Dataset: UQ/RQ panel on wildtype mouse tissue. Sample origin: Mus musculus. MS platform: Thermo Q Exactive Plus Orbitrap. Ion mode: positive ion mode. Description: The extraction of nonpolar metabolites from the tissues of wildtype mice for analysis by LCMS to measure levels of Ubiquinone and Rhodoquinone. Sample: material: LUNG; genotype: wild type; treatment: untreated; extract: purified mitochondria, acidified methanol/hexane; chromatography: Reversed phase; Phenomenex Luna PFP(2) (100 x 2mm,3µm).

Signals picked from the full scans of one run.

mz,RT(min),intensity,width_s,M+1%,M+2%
816.713,2.21,1.7e4,2,-,-
846.624,2.21,1.4e4,1,-,-
722.508,2.21,1.4e4,1,-,-
813.556,2.22,2.2e4,2,-,-
785.591,2.22,1.3e4,7,-,-
641.367,2.22,1.9e4,1,-,-
669.420,2.22,1.4e4,0,-,-
621.441,2.22,1.3e4,41,-,-
729.414,2.22,1.2e4,1,-,-
816.701,2.23,1.9e4,3,-,-
888.570,2.23,1.7e4,43,-,-
787.595,2.24,2.7e4,114,-,-
870.704,2.25,1.7e4,21,-,-
814.534,2.25,1.5e4,3,-,-
809.591,2.27,2.0e4,81,-,-
819.600,2.27,1.4e4,4,58,-
813.539,2.27,2.0e4,2,-,-
751.544,2.28,1.7e4,3,-,-
816.703,2.28,1.6e4,1,-,-
722.502,2.29,1.6e4,5,-,-
730.559,2.30,1.7e4,2,-,-
725.528,2.30,1.5e4,59,-,-
813.554,2.30,2.2e4,2,-,-
748.538,2.31,1.3e4,2,-,-
814.533,2.31,1.5e4,5,-,-
819.597,2.31,1.4e4,4,-,-
845.683,2.31,1.2e4,7,-,-
814.683,2.32,1.3e4,9,-,-
813.537,2.32,2.0e4,2,-,-
816.700,2.32,1.7e4,1,-,-
835.612,2.32,1.4e4,10,-,-
748.525,2.33,1.5e4,8,-,-
816.716,2.33,1.4e4,1,-,-
722.507,2.33,1.6e4,4,63,-
796.570,2.36,1.5e4,12,-,-
722.497,2.38,1.4e4,1,-,-
845.692,2.39,1.3e4,1,-,-
811.592,2.39,1.9e4,4,-,-
813.538,2.42,2.2e4,8,-,-
722.502,2.42,1.5e4,5,-,-
798.546,2.42,1.2e4,16,-,-
749.534,2.42,1.3e4,24,-,-
814.535,2.44,1.6e4,11,-,-
846.616,2.45,2.0e4,43,-,-
845.679,2.45,1.2e4,10,-,-
796.573,2.46,1.5e4,2,-,-
730.558,2.46,1.5e4,8,-,-
629.552,2.46,2.1e4,77,31,-
835.620,2.46,1.3e4,2,-,-
748.528,2.46,1.3e4,2,-,-
748.538,2.46,1.2e4,2,-,-
835.607,2.47,1.5e4,3,-,-
704.529,2.47,1.3e4,13,-,-
814.700,2.47,1.3e4,2,-,-
722.505,2.48,1.5e4,7,-,-
767.548,2.48,1.4e4,14,-,-
909.546,2.49,1.4e4,10,-,-
730.567,2.49,1.3e4,1,-,-
816.699,2.49,1.7e4,1,-,-
780.561,2.50,2.1e4,35,-,-
835.616,2.50,1.6e4,3,-,-
813.537,2.51,2.4e4,2,-,-
787.613,2.51,2.3e4,1,-,-
888.572,2.52,1.5e4,6,-,-
763.614,2.53,1.6e4,2,-,-
780.566,2.54,2.0e4,1,-,-
814.698,2.54,1.4e4,1,-,-
813.553,2.54,2.1e4,1,-,-
796.567,2.54,1.5e4,2,-,-
870.710,2.54,1.5e4,4,-,-
814.539,2.56,1.6e4,3,-,-
888.567,2.56,1.3e4,7,-,-
748.539,2.56,1.2e4,5,-,-
814.685,2.57,1.4e4,3,-,-
846.610,2.57,1.6e4,3,-,-
796.580,2.58,1.4e4,2,-,-
838.547,2.59,2.3e4,79,-,-
709.512,2.59,1.7e4,21,-,-
747.575,2.60,1.6e4,18,-,-
814.531,2.61,1.7e4,2,-,-
728.531,2.61,1.5e4,2,-,-
722.502,2.61,1.3e4,4,69,-
704.532,2.62,1.3e4,15,-,-
796.571,2.62,1.6e4,2,-,-
755.541,2.63,3.3e4,4,-,-
789.633,2.63,3.3e4,107,-,-
805.558,2.63,1.2e4,3,-,-
785.583,2.63,2.0e4,4,-,-
730.557,2.63,1.9e4,26,-,-
737.577,2.63,1.4e4,7,-,-
811.595,2.63,3.4e4,6,-,-
870.705,2.63,2.3e4,38,-,-
816.712,2.63,2.0e4,24,-,-
798.542,2.63,1.5e4,14,-,-
927.762,2.63,1.4e4,4,-,-
886.762,2.63,1.2e4,14,-,-
845.694,2.64,1.7e4,5,-,-
813.549,2.64,2.9e4,5,-,-
728.525,2.64,1.8e4,4,51,-
620.519,2.64,2.9e4,2,-,-
813.533,2.64,2.3e4,5,-,-
902.754,2.64,1.8e4,7,-,-
804.556,2.64,2.3e4,5,-,-
871.698,2.64,1.7e4,6,-,-
835.609,2.65,2.2e4,8,-,-
832.593,2.65,1.9e4,4,-,-
814.526,2.65,1.6e4,3,-,-
767.547,2.65,1.3e4,52,-,-
814.698,2.65,1.6e4,8,-,-
814.539,2.67,1.6e4,1,-,-
796.567,2.67,1.7e4,2,36,-
845.698,2.69,1.4e4,1,-,-
814.538,2.69,1.6e4,2,-,-
835.616,2.69,1.7e4,1,-,-
796.558,2.70,1.5e4,2,-,-
814.699,2.70,1.3e4,2,-,-
845.681,2.71,1.3e4,2,-,-
813.557,2.71,2.2e4,2,-,-
722.503,2.71,1.4e4,2,-,-
814.530,2.72,1.4e4,2,-,-
835.608,2.73,1.5e4,8,-,-
796.572,2.73,1.4e4,1,-,-
747.579,2.74,1.6e4,4,-,-
819.597,2.74,1.5e4,41,-,-
796.560,2.75,1.6e4,1,-,-
816.712,2.75,2.0e4,3,-,-
692.522,2.77,1.4e4,24,-,-
785.579,2.77,1.2e4,1,-,-
726.539,2.78,1.2e4,35,47,-
905.596,2.78,2.1e4,15,-,-
909.547,2.78,1.4e4,57,-,-
796.575,2.79,1.3e4,2,-,-
814.540,2.80,1.4e4,2,-,-
846.616,2.80,1.9e4,19,57,-
748.527,2.80,1.3e4,3,-,-
814.682,2.81,1.4e4,8,-,-
722.503,2.84,1.5e4,6,-,-
814.534,2.84,1.6e4,7,-,-
704.536,2.84,1.3e4,13,-,-
816.712,2.84,1.7e4,8,-,-
888.569,2.84,1.5e4,82,-,-
730.549,2.84,1.3e4,1,-,-
814.694,2.86,1.5e4,1,-,-
845.679,2.86,1.2e4,10,-,-
671.531,2.86,2.0e4,3,-,-
755.549,2.86,1.4e4,9,-,-
672.531,2.86,1.9e4,5,-,-
722.502,2.87,1.4e4,6,-,-
796.561,2.87,1.3e4,6,-,-
804.560,2.87,1.2e4,6,-,-
796.573,2.87,1.5e4,1,-,-
785.582,2.88,1.5e4,4,-,-
781.561,2.88,1.3e4,6,-,-
811.592,2.89,2.4e4,17,-,-
816.697,2.90,1.7e4,3,34,-
704.539,2.90,1.4e4,11,-,-
722.509,2.91,1.3e4,2,-,-
814.540,2.91,1.4e4,3,-,-
814.684,2.92,1.4e4,3,-,-
796.574,2.93,1.3e4,1,-,-
721.559,2.93,1.2e4,13,-,-
816.700,2.94,1.7e4,1,-,-
846.625,2.94,1.4e4,1,-,-
816.701,2.96,1.6e4,1,-,-
814.546,2.96,1.4e4,2,-,-
814.696,2.96,1.4e4,2,-,-
785.590,2.97,1.3e4,5,-,-
846.613,2.97,1.7e4,1,-,-
796.560,2.98,1.3e4,4,-,-
811.599,2.99,1.9e4,4,-,-
846.621,2.99,1.8e4,2,-,-
785.579,3.00,1.2e4,1,-,-
816.712,3.00,1.6e4,19,-,-
811.590,3.06,1.8e4,8,-,-
814.700,3.09,1.4e4,7,-,-
796.569,3.09,1.3e4,9,-,-
774.556,3.10,1.3e4,14,54,-
814.547,3.13,1.2e4,10,-,-
814.541,3.20,1.6e4,25,-,-
730.554,3.21,1.7e4,31,-,-
722.503,3.23,1.7e4,33,-,-
870.710,3.26,1.4e4,6,-,-
785.592,3.32,1.4e4,28,-,-
816.701,3.33,1.5e4,7,-,-
814.695,3.43,1.3e4,11,-,-
767.551,3.43,1.3e4,22,-,-
796.557,3.45,1.4e4,12,-,-
870.704,3.47,1.5e4,26,-,-
819.596,3.51,1.5e4,31,61,-
814.544,3.51,1.3e4,16,-,-
811.595,3.52,2.1e4,33,-,-
816.712,3.52,2.0e4,14,-,-
785.584,3.55,1.4e4,13,-,-
722.508,3.58,1.3e4,12,-,-
774.543,3.58,1.3e4,12,-,-
704.550,3.60,1.4e4,6,-,-
870.696,3.66,1.5e4,5,-,-
704.549,3.80,1.9e4,9,-,-
871.701,3.83,1.3e4,10,-,-
629.552,3.86,2.1e4,69,-,-
